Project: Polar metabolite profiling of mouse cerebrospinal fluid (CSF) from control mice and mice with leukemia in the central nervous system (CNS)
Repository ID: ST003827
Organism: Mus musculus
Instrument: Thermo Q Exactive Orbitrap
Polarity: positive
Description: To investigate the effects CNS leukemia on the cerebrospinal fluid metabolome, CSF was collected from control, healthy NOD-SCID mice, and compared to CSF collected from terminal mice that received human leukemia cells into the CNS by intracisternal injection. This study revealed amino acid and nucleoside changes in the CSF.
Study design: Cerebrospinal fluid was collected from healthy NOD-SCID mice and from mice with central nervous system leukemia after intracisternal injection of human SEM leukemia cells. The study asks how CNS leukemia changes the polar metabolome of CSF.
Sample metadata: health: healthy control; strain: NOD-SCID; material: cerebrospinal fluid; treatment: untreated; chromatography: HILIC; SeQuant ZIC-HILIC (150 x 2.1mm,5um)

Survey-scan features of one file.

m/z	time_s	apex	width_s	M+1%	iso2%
887.267	1042	7.2e5	14	-	-
248.930	1042	5.8e5	40	-	-
207.074	1042	5.6e5	14	-	-
899.728	1042	5.2e5	32	-	-
677.311	1042	5.0e5	24	-	-
342.896	1042	4.9e5	35	-	-
532.832	1042	4.8e5	33	-	-
413.265	1042	4.0e5	35	-	-
843.301	1042	3.7e5	21	-	-
70.315	1042	3.1e5	35	-	-
803.783	1042	3.0e5	17	-	-
70.315	1042	2.8e5	32	-	-
70.753	1042	2.8e5	30	-	-
91.421	1042	2.7e5	29	-	-
91.419	1042	2.6e5	29	-	-
89.416	1042	1.9e5	14	-	-
106.971	1044	1.5e6	40	-	-
699.794	1044	8.8e5	27	44	-
805.757	1044	6.1e5	32	-	-
213.146	1044	4.1e5	35	-	-
128.967	1044	3.0e5	11	-	-
209.942	1044	3.0e5	27	-	-
127.086	1044	2.9e5	11	-	-
644.339	1044	2.8e5	19	-	-
128.972	1044	2.8e5	32	-	-
86.974	1044	2.5e5	22	-	-
463.872	1044	2.5e5	27	-	-
646.311	1044	2.5e5	13	-	-
202.068	1044	1.9e5	10	-	-
234.929	1045	1.2e6	41	-	-
128.915	1045	1.2e6	22	-	-
234.907	1045	1.1e6	43	-	-
274.897	1045	9.7e5	19	-	-
926.783	1045	9.4e5	24	-	-
104.008	1045	8.3e5	40	-	-
519.837	1045	7.1e5	22	-	-
466.841	1045	6.5e5	21	-	-
678.813	1045	4.7e5	33	-	-
802.814	1045	4.4e5	29	-	-
72.758	1045	3.9e5	32	-	-
779.831	1045	3.7e5	13	-	-
750.802	1045	3.6e5	27	-	-
666.321	1045	3.5e5	17	-	-
234.822	1045	3.0e5	19	-	-
292.920	1045	2.6e5	13	-	-
766.740	1045	2.3e5	35	-	-
744.759	1045	2.2e5	13	-	-
319.902	1047	1.4e6	35	-	-
643.836	1047	1.4e6	30	-	-
605.790	1047	1.2e6	30	-	-
717.831	1047	9.5e5	33	-	-
593.805	1047	9.3e5	32	-	-
812.302	1047	7.3e5	30	-	-
408.868	1047	7.2e5	35	-	-
866.722	1047	6.5e5	30	-	-
697.319	1047	5.5e5	30	-	-
128.936	1047	4.6e5	25	-	-
740.813	1047	4.4e5	27	-	-
128.967	1047	4.2e5	43	-	-
699.767	1047	3.9e5	32	-	-
844.722	1047	3.6e5	24	-	-
274.787	1047	3.1e5	36	-	-
162.997	1047	2.9e5	30	-	-
635.320	1047	2.9e5	24	-	-
88.978	1047	2.9e5	33	-	-
497.855	1047	2.9e5	14	-	-
655.329	1047	2.8e5	25	-	-
84.963	1048	3.8e5	30	-	-
77.643	1048	2.7e5	14	-	-
696.848	1048	2.4e5	21	-	-
790.760	1048	2.0e5	10	-	-
168.887	1048	2.0e5	14	-	-
128.992	1050	1.3e6	10	-	-
221.110	1050	5.6e5	21	-	-
234.933	1050	3.8e5	13	-	-
235.012	1050	3.5e5	36	-	-
275.030	1050	2.9e5	21	-	-
657.301	1050	2.1e5	11	-	-
169.004	1050	1.7e5	8	-	-
673.805	1052	3.8e5	17	-	-
678.779	1052	3.7e5	11	-	-
852.760	1052	3.7e5	10	-	-
675.778	1052	3.4e5	11	-	-
140.068	1052	2.9e5	17	-	-
842.709	1052	2.9e5	16	-	-
821.760	1052	2.7e5	11	-	-
944.728	1052	2.6e5	17	-	-
706.777	1052	2.5e5	16	-	-
779.770	1052	2.2e5	16	-	-
838.765	1053	7.4e5	17	-	-
128.963	1053	6.8e5	40	-	-
830.778	1053	6.1e5	13	-	-
735.806	1053	6.1e5	10	-	-
788.786	1053	5.5e5	14	-	-
236.933	1053	5.0e5	41	-	-
746.796	1053	4.8e5	16	-	-
168.953	1053	4.4e5	13	-	-
757.787	1053	4.3e5	17	-	-
819.788	1053	3.9e5	13	-	-
860.746	1053	3.6e5	14	-	-
737.779	1053	2.3e5	11	-	-
670.801	1055	1.3e6	21	-	-
692.783	1055	1.1e6	17	-	-
736.747	1055	6.2e5	19	-	-
715.797	1055	6.1e5	10	-	-
358.852	1055	5.9e5	21	-	-
841.768	1055	5.4e5	16	-	-
900.766	1055	5.0e5	14	-	-
780.710	1055	4.7e5	17	-	-
914.760	1055	4.6e5	16	-	-
234.901	1055	4.2e5	8	-	-
704.805	1055	4.1e5	14	-	-
903.769	1055	3.7e5	17	-	-
883.759	1055	3.7e5	13	-	-
684.795	1055	3.2e5	13	-	-
799.778	1055	2.9e5	14	-	-
748.770	1055	2.6e5	17	-	-
318.879	1055	2.6e5	16	-	-
651.823	1055	2.5e5	8	-	-
610.773	1055	2.4e5	13	-	-
690.720	1055	2.1e5	18	-	-
589.822	1055	1.7e5	11	-	-
732.802	1056	8.5e5	17	-	-
922.747	1056	5.0e5	16	-	-
816.783	1056	4.5e5	17	-	-
626.837	1056	3.5e5	19	-	-
726.786	1056	3.2e5	13	-	-
166.975	1056	1.9e5	17	-	-
608.775	1058	1.2e6	19	-	-
652.764	1058	9.1e5	19	-	-
798.747	1058	7.5e5	14	-	-
754.783	1058	7.4e5	19	-	-
872.768	1058	4.8e5	16	-	-
144.065	1058	3.9e5	29	-	-
714.737	1058	3.7e5	16	-	-
662.815	1058	2.5e5	11	-	-
624.749	1058	2.1e5	18	-	-
147.998	1058	1.9e5	17	-	-
85.076	1058	1.9e5	75	-	-
270.899	1058	1.8e5	18	-	-
807.764	1058	1.4e5	10	-	-
502.811	1059	2.5e6	17	-	-
330.876	1059	1.2e6	19	-	-
546.802	1059	1.1e6	19	-	-
648.819	1059	1.0e6	22	-	-
436.840	1059	9.2e5	22	-	-
674.746	1059	9.0e5	17	-	-
714.765	1059	8.3e5	19	-	-
820.730	1059	5.2e5	16	-	-
776.765	1059	4.1e5	21	-	-
209.941	1059	1.9e5	13	-	-
79.990	1059	1.3e5	16	-	-
440.837	1061	2.0e6	21	-	-
502.837	1061	1.6e6	21	-	-
524.819	1061	1.5e6	21	-	-
480.855	1061	1.3e6	22	-	-
312.891	1061	1.3e6	22	-	-
608.801	1061	1.2e6	19	11	-
268.901	1061	1.2e6	24	-	-
586.819	1061	1.2e6	21	13	-
564.838	1061	1.2e6	19	-	-
396.873	1061	1.1e6	22	-	-
630.783	1061	1.0e6	21	-	-
134.081	1061	4.6e5	94	-	-
146.931	1061	4.2e5	10	-	-
710.819	1061	4.2e5	21	-	-
758.727	1061	3.8e5	19	-	-
374.866	1061	3.7e5	22	-	-
708.755	1061	2.5e5	16	-	-
642.805	1061	2.1e5	16	-	-
624.774	1061	2.0e5	16	-	-
542.856	1063	1.1e6	21	-	-
372.829	1063	9.8e5	19	-	-
186.918	1063	5.4e5	24	-	-
584.756	1063	4.0e5	19	-	-
464.818	1063	2.8e5	19	-	-
602.792	1063	2.3e5	19	-	-
730.739	1063	2.0e5	14	-	-
482.854	1063	1.8e5	14	-	-
370.868	1063	1.7e5	10	-	-
122.945	1063	1.7e5	8	-	-
569.787	1063	1.6e5	8	-	-
212.212	1063	1.6e5	106	-	-
268.893	1063	1.5e5	18	-	-
254.932	1063	1.4e5	8	-	-
412.821	1064	6.3e5	21	-	-
228.006	1064	4.0e5	13	-	-
144.921	1064	3.3e5	16	-	-
518.785	1064	3.0e5	19	-	-
128.964	1064	2.1e5	14	-	-
144.974	1064	1.3e5	14	-	-
456.811	1066	2.8e5	24	-	-
664.792	1066	2.4e5	13	-	-
378.878	1066	1.6e5	13	-	-
374.827	1066	1.5e5	13	-	-
480.791	1066	1.4e5	11	-	-
126.127	1066	1.3e5	73	-	-
118.086	1067	2.4e6	13	-	-
224.912	1067	1.7e6	24	-	-
306.857	1067	1.4e6	21	-	-
